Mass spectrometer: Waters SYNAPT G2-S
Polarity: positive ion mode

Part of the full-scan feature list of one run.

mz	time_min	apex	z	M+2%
324.8290	16.62	4.2e2	-	-
404.7768	16.62	3.7e2	-	-
327.8077	16.62	3.6e2	-	-
392.8200	16.70	9.0e2	-	-
385.8049	16.70	7.9e2	-	-
419.7796	16.70	6.6e2	-	-
357.8101	16.70	5.9e2	-	-
425.7949	16.70	5.4e2	-	-
324.8329	16.70	5.1e2	-	-
414.7613	16.70	4.7e2	-	-
379.7864	16.70	4.5e2	-	-
401.7667	16.70	3.3e2	-	-
418.7708	16.70	3.0e2	-	-
349.7898	16.70	2.5e2	-	-
308.8666	16.76	6.8e2	-	-
402.8041	16.76	6.2e2	-	-
407.7869	16.76	5.3e2	-	-
435.7476	16.76	5.0e2	-	-
395.7999	16.76	4.7e2	-	-
552.7462	16.76	3.8e2	-	-
337.8593	16.76	3.8e2	-	-
435.7856	16.76	3.7e2	-	-
484.7242	16.76	3.6e2	-	-
569.7109	16.76	3.6e2	-	-
507.7450	16.76	3.6e2	-	-
502.7302	16.76	3.2e2	-	-
487.7622	16.76	3.2e2	-	-
486.7621	16.76	2.4e2	-	-
434.7503	16.84	4.6e2	-	-
411.7553	16.84	4.6e2	-	-
340.8404	16.84	4.5e2	-	-
325.8375	16.84	4.3e2	-	-
429.7680	16.84	4.3e2	-	-
275.8884	16.84	4.1e2	-	-
412.7997	16.84	3.8e2	-	-
311.8386	16.84	2.8e2	-	-
367.8008	16.84	2.8e2	-	-
314.8772	16.84	2.1e2	-	-
547.7016	16.84	2.0e2	-	-
367.8274	16.90	1.1e3	1	-
334.8244	16.90	6.1e2	-	-
395.7942	16.90	4.5e2	-	-
375.8499	16.90	3.6e2	-	-
370.8333	16.90	3.5e2	-	-
457.7683	16.90	3.5e2	-	-
352.8292	16.90	3.4e2	-	-
501.7326	16.90	2.4e2	-	-
371.8228	16.90	2.2e2	-	-
414.8404	16.90	1.8e2	-	-
369.8337	16.95	6.8e2	-	-
414.2714	16.95	5.5e2	-	-
479.7462	16.95	4.6e2	-	-
393.8238	16.95	3.5e2	-	-
363.8249	16.95	2.6e2	-	-
403.8056	16.95	2.6e2	-	-
520.3335	16.95	2.3e2	-	-
456.7632	16.95	2.3e2	-	-
345.8519	17.03	6.2e2	-	-
285.8791	17.03	6.1e2	-	-
317.8136	17.03	4.7e2	-	-
394.7922	17.03	3.9e2	-	-
411.7942	17.03	3.8e2	-	-
434.7824	17.03	3.3e2	-	-
305.8647	17.03	3.0e2	-	-
390.8189	17.03	2.8e2	-	-
397.8026	17.03	2.3e2	-	-
250.8993	17.09	9.4e2	-	-
392.8132	17.09	7.0e2	-	-
347.8514	17.09	4.9e2	-	-
302.0771	17.09	4.4e2	-	-
470.7914	17.09	3.8e2	-	-
469.7929	17.09	3.7e2	-	-
387.8432	17.09	3.6e2	-	-
337.8648	17.09	2.9e2	-	-
375.8133	17.09	2.7e2	-	-
489.7389	17.09	2.6e2	-	-
468.7584	17.09	2.5e2	-	-
484.7626	17.09	2.4e2	-	-
475.7736	17.09	2.1e2	-	-
214.9146	17.09	1.9e2	-	-
379.8204	17.17	5.8e2	-	-
367.8378	17.17	4.6e2	-	-
401.7972	17.17	3.5e2	-	-
414.7669	17.17	2.8e2	-	-
409.8102	17.17	2.6e2	-	-
325.8660	17.17	2.5e2	-	-
386.7966	17.17	2.4e2	-	-
332.8459	17.17	2.4e2	-	-
524.7105	17.17	2.0e2	-	-
269.8739	17.17	1.9e2	-	-
401.8044	17.22	6.3e2	-	-
329.8502	17.22	5.0e2	-	-
439.7948	17.22	5.0e2	-	-
348.8860	17.22	4.8e2	-	-
347.8446	17.22	4.1e2	-	-
418.7758	17.22	3.5e2	-	-
544.3300	17.22	3.3e2	-	-
376.8580	17.22	2.6e2	-	-
386.8405	17.22	2.4e2	-	-
351.7952	17.22	2.1e2	-	-
319.8180	17.22	2.0e2	-	-
355.8056	17.30	4.5e2	-	-
389.8106	17.30	3.5e2	-	-
477.7813	17.30	2.5e2	-	-
340.8056	17.30	2.5e2	-	-
611.6886	17.30	2.2e2	-	-
362.8220	17.30	2.1e2	-	-
318.8610	17.36	4.9e2	-	-
439.7894	17.36	4.2e2	-	-
470.7968	17.36	4.0e2	-	-
447.8088	17.36	2.9e2	-	-
319.8431	17.36	2.3e2	-	-
464.0804	17.36	2.2e2	-	-
424.8929	17.36	1.8e2	-	-
418.7687	17.36	1.8e2	-	-
459.8036	17.36	1.7e2	-	-
402.8080	17.42	7.4e2	-	-
447.7741	17.42	3.2e2	-	-
408.8502	17.42	3.2e2	-	-
370.0471	17.42	3.2e2	-	-
391.8081	17.42	2.8e2	-	-
465.8151	17.42	2.3e2	-	-
409.8167	17.42	1.9e2	-	-
394.7932	17.50	4.7e2	-	-
357.8389	17.50	4.0e2	-	-
336.8626	17.50	3.1e2	-	-
324.8353	17.50	2.9e2	-	-
596.7091	17.50	1.8e2	-	-
553.7486	17.50	1.7e2	-	-
518.3226	17.55	7.0e2	1	-
496.3409	17.55	4.5e2	-	-
542.3131	17.55	2.9e2	-	-
289.8570	17.55	2.5e2	-	-
362.9313	17.55	2.1e2	-	-
389.7825	17.55	2.1e2	-	-
546.3507	17.55	1.4e2	-	-
339.8331	17.63	7.9e2	-	-
329.8412	17.63	5.7e2	-	-
362.9251	17.63	3.7e2	-	-
497.1112	17.63	3.2e2	-	-
467.7884	17.63	3.0e2	-	-
318.8536	17.63	2.8e2	-	-
508.1071	17.63	2.6e2	-	-
328.8827	17.63	2.6e2	-	-
464.7807	17.63	2.5e2	-	-
384.8012	17.63	2.4e2	-	-
408.7890	17.63	2.0e2	-	-
448.7682	17.63	1.9e2	-	-
342.8401	17.63	1.9e2	-	-
399.7993	17.69	7.8e2	-	-
385.8481	17.69	3.5e2	-	-
466.7571	17.69	1.8e2	-	-
547.7322	17.69	1.7e2	-	-
371.8050	17.77	2.2e2	-	-
469.7814	17.77	2.2e2	-	-
195.9126	17.77	2.1e2	-	-
518.3180	17.83	8.3e2	-	-
427.7666	17.83	4.2e2	-	-
328.8750	17.83	3.1e2	-	-
527.1610	17.83	2.8e2	-	-
477.7729	17.83	2.7e2	-	-
319.8504	17.83	2.1e2	-	-
439.7840	17.88	2.1e2	-	-
320.8596	17.88	1.6e2	-	-
445.7731	17.88	1.5e2	-	-
407.8205	17.94	7.7e2	-	-
308.8711	17.94	5.1e2	-	-
664.1709	17.94	4.3e2	-	-
269.9095	17.94	3.3e2	-	-
356.8045	17.94	2.6e2	-	-
507.7754	17.94	2.6e2	-	-
613.1617	17.94	2.3e2	-	-
349.8133	18.00	2.4e2	-	-
312.8431	18.00	1.9e2	-	-
463.7774	18.00	1.6e2	-	-
331.8460	18.08	2.8e2	-	-
345.8559	18.14	4.5e2	1	98
334.8268	18.14	3.8e2	-	-
496.3343	18.14	3.8e2	-	-
664.1606	18.14	3.1e2	-	-
376.8529	18.14	3.1e2	-	-
461.7660	18.14	2.9e2	-	-
308.8593	18.14	2.7e2	-	-
489.7391	18.14	2.3e2	-	-
309.9366	18.14	2.1e2	-	-
421.7816	18.14	2.0e2	-	-
294.9370	18.14	1.9e2	-	-
310.8684	18.14	1.8e2	-	-
455.7699	18.14	1.3e2	-	-
250.9022	18.19	6.9e2	-	-
357.8424	18.19	6.3e2	-	-
329.8374	18.19	2.9e2	-	-
453.7905	18.19	2.1e2	-	-
431.7991	18.19	2.0e2	-	-
430.7693	18.19	1.9e2	-	-
537.7757	18.19	1.8e2	-	-
311.8355	18.26	6.0e2	-	-
527.1533	18.26	5.4e2	-	-
334.8203	18.26	4.5e2	-	-
391.8171	18.26	4.3e2	-	-
429.2347	18.26	3.9e2	-	-
447.8043	18.26	3.3e2	-	-
467.7935	18.26	3.3e2	-	-
337.8613	18.26	3.2e2	-	-
507.7410	18.26	3.1e2	-	-
418.7679	18.26	2.9e2	-	-
332.9461	18.26	2.6e2	-	-
269.9132	18.26	2.4e2	-	-
570.7145	18.26	1.8e2	-	-
419.7713	18.26	1.7e2	-	-
531.7601	18.26	1.5e2	-	-
410.8186	18.26	1.4e2	-	-
295.8381	18.32	3.5e2	-	-
412.7624	18.32	3.1e2	-	-
450.0138	18.32	2.6e2	-	-
467.8188	18.32	1.7e2	-	-
365.1045	18.34	1.0e3	-	-
369.8283	18.34	8.7e2	-	-
297.8365	18.34	3.0e2	-	-
355.0719	18.34	2.6e2	-	-
422.8488	18.34	2.3e2	-	-
459.8030	18.34	2.1e2	-	-
353.8319	18.34	2.0e2	-	-
390.8219	18.34	1.8e2	-	-
517.7396	18.34	1.4e2	-	-
439.7593	18.34	1.4e2	-	-
393.8195	18.42	2.8e2	-	-
456.7609	18.42	2.7e2	-	-
382.8593	18.42	2.6e2	-	-
323.8312	18.42	2.4e2	-	-
371.8085	18.42	1.9e2	-	-
268.9100	18.47	1.7e3	-	-
329.8449	18.47	8.0e2	-	-
347.8493	18.47	4.3e2	-	-
385.8495	18.47	2.9e2	-	-
484.7345	18.47	1.9e2	-	-
493.7786	18.47	1.3e2	-	-
425.7963	18.55	2.1e2	-	-
429.7648	18.55	2.1e2	-	-
389.8146	18.61	4.1e2	-	-
355.8025	18.61	3.5e2	-	-
363.8203	18.61	2.4e2	-	-
348.8811	18.61	2.2e2	-	-
392.8274	18.61	2.2e2	-	-
337.8649	18.61	2.1e2	-	-
242.9240	18.61	1.9e2	-	-
429.8050	18.61	1.9e2	-	-
469.7577	18.61	1.6e2	-	-
317.8208	18.61	1.5e2	-	-
575.7338	18.61	1.5e2	-	-
352.8299	18.67	2.4e2	-	-
394.7892	18.67	2.2e2	-	-
377.8540	18.67	2.0e2	-	-
422.8561	18.67	1.9e2	-	-
469.7819	18.73	5.1e2	-	-
357.8360	18.73	3.5e2	-	-
424.7850	18.73	2.4e2	-	-
380.8248	18.73	2.3e2	-	-
269.8760	18.73	1.7e2	-	-
319.8186	18.73	1.7e2	-	-
351.7909	18.73	1.4e2	-	-
335.8679	18.78	4.5e2	-	-
362.9238	18.78	4.1e2	-	-
486.7647	18.78	3.1e2	-	-
554.7416	18.78	3.0e2	-	-
404.8051	18.78	2.0e2	-	-
416.8402	18.78	1.7e2	-	-
551.7408	18.78	1.5e2	-	-
417.8135	18.78	1.1e2	-	-
492.7801	18.82	3.7e2	-	-
373.8099	18.82	3.5e2	-	-
363.8584	18.82	3.2e2	-	-
370.0492	18.82	2.8e2	-	-
408.7858	18.82	2.1e2	-	-
372.8049	18.82	1.8e2	-	-
524.7463	18.82	1.6e2	-	-
195.9102	18.82	1.6e2	-	-
435.7994	18.82	1.4e2	-	-
463.8243	18.82	1.3e2	-	-
385.8402	18.90	8.8e2	1	25
347.8198	18.90	3.6e2	-	-
341.8354	18.90	3.4e2	-	-
441.2972	18.90	3.0e2	-	-
376.8526	18.90	2.9e2	-	-
475.8062	18.90	2.8e2	-	-
508.1043	18.90	2.4e2	-	-
296.8991	18.90	1.9e2	-	-
465.8005	18.90	1.7e2	-	-
328.8784	18.96	4.1e2	-	-
334.8223	18.96	3.8e2	-	-
331.8489	18.96	2.4e2	-	-
359.8427	18.96	2.3e2	-	-
332.9467	18.96	1.8e2	-	-
190.9327	19.01	3.1e2	-	-
447.7722	19.01	2.0e2	-	-
347.8144	19.07	5.4e2	-	-
318.8565	19.07	5.3e2	-	-
428.0392	19.07	4.4e2	-	-
269.9128	19.07	3.2e2	-	-
418.7692	19.07	2.6e2	-	-
419.7769	19.07	2.6e2	-	-
224.9108	19.10	3.0e2	-	-
467.7942	19.10	2.5e2	-	-
324.8304	19.10	2.2e2	-	-
386.8397	19.10	2.2e2	-	-
371.8285	19.10	1.9e2	-	-
214.9157	19.10	1.9e2	-	-
347.8518	19.18	5.9e2	-	-
402.8013	19.18	4.7e2	-	-
340.8413	19.18	4.7e2	-	-
407.8145	19.18	4.6e2	-	-
469.7860	19.18	3.8e2	-	-
409.8027	19.18	1.8e2	-	-
509.7825	19.18	1.8e2	-	-
485.7648	19.18	1.7e2	-	-
421.7737	19.18	1.7e2	-	-
390.8155	19.18	1.6e2	-	-
459.7653	19.18	1.3e2	-	-
262.8638	19.24	2.9e2	-	-
377.8496	19.24	2.6e2	-	-
270.9771	19.24	1.7e2	-	-
475.7784	19.24	1.7e2	-	-
364.1194	19.24	1.6e2	-	-
347.8220	19.27	2.7e2	-	-
464.7795	19.27	2.2e2	-	-
479.7786	19.27	1.8e2	-	-
501.7662	19.27	1.5e2	-	-
392.8173	19.35	6.3e2	-	-
457.7620	19.35	3.0e2	-	-
470.7997	19.35	2.9e2	-	-
355.0736	19.35	2.4e2	-	-
417.7794	19.35	2.3e2	-	-
224.9133	19.35	2.3e2	-	-
438.8230	19.35	1.6e2	-	-
266.9140	19.35	1.6e2	-	-
359.8299	19.35	1.4e2	-	-
460.7972	19.35	1.4e2	-	-
333.8248	19.35	1.3e2	-	-
301.8464	19.39	5.0e2	-	-
469.7913	19.39	4.3e2	-	-
412.7957	19.39	3.2e2	-	-
363.8152	19.39	3.0e2	-	-
408.8262	19.39	2.8e2	-	-
547.7293	19.39	2.5e2	-	-
425.7944	19.39	2.4e2	-	-
453.7800	19.39	2.4e2	-	-
317.8195	19.39	1.9e2	-	-
478.7505	19.39	1.7e2	-	-
421.7846	19.39	1.4e2	-	-
539.7351	19.39	1.2e2	-	-
363.8609	19.47	3.6e2	-	-
310.8697	19.47	2.7e2	-	-
538.2704	19.47	2.2e2	-	-
484.7584	19.47	2.0e2	-	-
367.7994	19.47	1.6e2	-	-
390.8208	19.47	1.5e2	-	-
328.8744	19.53	5.2e2	-	-
362.9270	19.53	4.8e2	-	-
437.8185	19.53	3.8e2	-	-
411.7607	19.53	2.6e2	-	-
496.3399	19.53	2.2e2	-	-
480.7821	19.53	1.8e2	-	-
336.8683	19.53	1.8e2	-	-
492.7834	19.53	1.7e2	-	-
262.9225	19.53	1.7e2	-	-
369.8287	19.59	7.5e2	-	-
385.8476	19.59	5.8e2	-	-
391.8129	19.59	3.0e2	-	-
234.9007	19.59	2.4e2	-	-
441.7885	19.59	2.1e2	-	-
367.8335	19.67	7.8e2	-	-
295.8366	19.67	4.3e2	-	-
357.8370	19.67	4.3e2	-	-
407.7896	19.67	3.0e2	-	-
224.9098	19.67	2.9e2	-	-
508.1073	19.67	2.0e2	-	-
434.7449	19.67	2.0e2	-	-
389.7761	19.67	1.9e2	-	-
492.7728	19.67	1.9e2	-	-
411.7996	19.67	1.9e2	-	-
302.8209	19.67	1.5e2	-	-
556.7246	19.67	1.4e2	-	-
369.8392	19.72	4.8e2	-	-
392.8129	19.72	4.7e2	-	-
339.8384	19.72	4.2e2	-	-
297.8380	19.72	3.1e2	-	-
375.8141	19.72	3.0e2	-	-
318.8501	19.72	2.9e2	-	-
412.7596	19.72	2.8e2	-	-
319.8530	19.72	2.7e2	-	-
409.8179	19.72	2.7e2	-	-
269.8746	19.72	2.7e2	-	-
302.0756	19.72	2.6e2	-	-
417.8054	19.72	2.6e2	-	-
348.8863	19.72	2.3e2	-	-
404.8035	19.72	2.0e2	-	-
518.7324	19.72	2.0e2	-	-
507.7537	19.72	1.6e2	-	-
430.7742	19.72	1.5e2	-	-
270.9004	19.72	1.4e2	-	-
